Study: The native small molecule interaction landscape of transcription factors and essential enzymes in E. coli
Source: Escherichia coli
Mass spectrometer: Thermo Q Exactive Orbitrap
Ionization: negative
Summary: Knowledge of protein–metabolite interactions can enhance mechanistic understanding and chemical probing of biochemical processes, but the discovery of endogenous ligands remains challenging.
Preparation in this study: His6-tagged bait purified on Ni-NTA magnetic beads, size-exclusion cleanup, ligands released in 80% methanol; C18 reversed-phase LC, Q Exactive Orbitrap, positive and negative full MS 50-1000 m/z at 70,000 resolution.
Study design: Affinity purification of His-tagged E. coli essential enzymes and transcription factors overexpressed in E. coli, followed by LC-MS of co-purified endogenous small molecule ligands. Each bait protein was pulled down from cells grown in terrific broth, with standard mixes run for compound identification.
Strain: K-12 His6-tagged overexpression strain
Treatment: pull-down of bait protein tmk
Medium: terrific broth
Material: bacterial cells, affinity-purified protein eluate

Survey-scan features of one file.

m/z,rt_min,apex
151.075,8.28,7.6e4
339.290,8.28,4.9e4
385.223,8.30,4.8e4
523.472,8.34,1.2e5
341.233,8.34,5.7e4
325.293,8.34,5.5e4
355.339,8.36,8.3e4
397.332,8.36,7.5e4
245.139,8.36,5.1e4
535.472,8.38,8.3e4
197.117,8.40,5.6e4
431.228,8.40,5.6e4
746.462,8.44,7.2e4
125.899,8.46,8.7e4
369.155,8.46,7.5e4
283.082,8.46,6.2e4
185.100,8.48,7.7e4
450.223,8.48,7.3e4
285.171,8.48,7.0e4
339.145,8.50,7.3e4
243.159,8.50,6.3e4
661.416,8.52,1.2e5
210.076,8.52,7.5e4
174.076,8.52,7.4e4
359.298,8.54,1.1e5
178.843,8.54,9.9e4
226.071,8.54,8.7e4
200.055,8.54,8.4e4
173.956,8.54,8.1e4
429.212,8.54,7.8e4
415.233,8.54,7.5e4
135.893,8.56,1.2e5
172.097,8.56,7.3e4
110.023,8.56,6.7e4
461.258,8.58,1.0e5
330.255,8.60,1.3e5
138.969,8.60,9.5e4
375.166,8.60,8.7e4
353.160,8.60,8.2e4
325.129,8.63,7.9e4
401.181,8.63,7.7e4
385.186,8.65,1.3e5
377.255,8.65,1.3e5
357.319,8.65,1.2e5
361.186,8.65,8.7e4
359.207,8.65,8.6e4
152.985,8.67,1.1e5
358.277,8.67,1.1e5
325.165,8.67,9.6e4
369.155,8.67,8.3e4
502.231,8.67,7.9e4
144.054,8.69,1.3e5
525.218,8.69,1.2e5
261.134,8.69,1.1e5
374.272,8.69,9.9e4
244.118,8.69,9.6e4
349.186,8.69,8.6e4
201.039,8.69,8.4e4
141.091,8.69,8.3e4
715.591,8.71,1.1e5
392.291,8.71,1.0e5
297.098,8.71,1.0e5
173.956,8.71,9.6e4
199.133,8.71,9.5e4
170.045,8.71,7.9e4
195.102,8.73,1.0e5
134.864,8.73,1.0e5
168.018,8.73,9.1e4
613.289,8.73,9.0e4
231.050,8.73,7.6e4
271.154,8.75,9.9e4
267.124,8.77,1.2e5
169.016,8.77,1.2e5
401.254,8.77,1.0e5
383.171,8.77,8.8e4
303.108,8.79,1.1e5
339.144,8.79,1.1e5
369.191,8.79,1.0e5
431.228,8.79,8.7e4
795.569,8.83,1.3e5
189.076,8.83,1.1e5
339.290,8.83,9.6e4
185.100,8.85,1.2e5
341.124,8.85,9.9e4
178.993,8.85,9.2e4
243.018,8.85,8.3e4
257.066,8.87,1.3e5
556.302,8.87,1.3e5
283.082,8.87,1.1e5
415.233,8.87,1.1e5
327.108,8.87,1.1e5
154.050,8.87,1.1e5
244.118,8.87,9.5e4
194.045,8.87,9.5e4
216.087,8.87,9.0e4
261.134,8.87,9.0e4
402.006,8.89,7.9e4
158.081,8.92,8.8e4
415.197,8.92,8.7e4
229.144,8.94,1.2e5
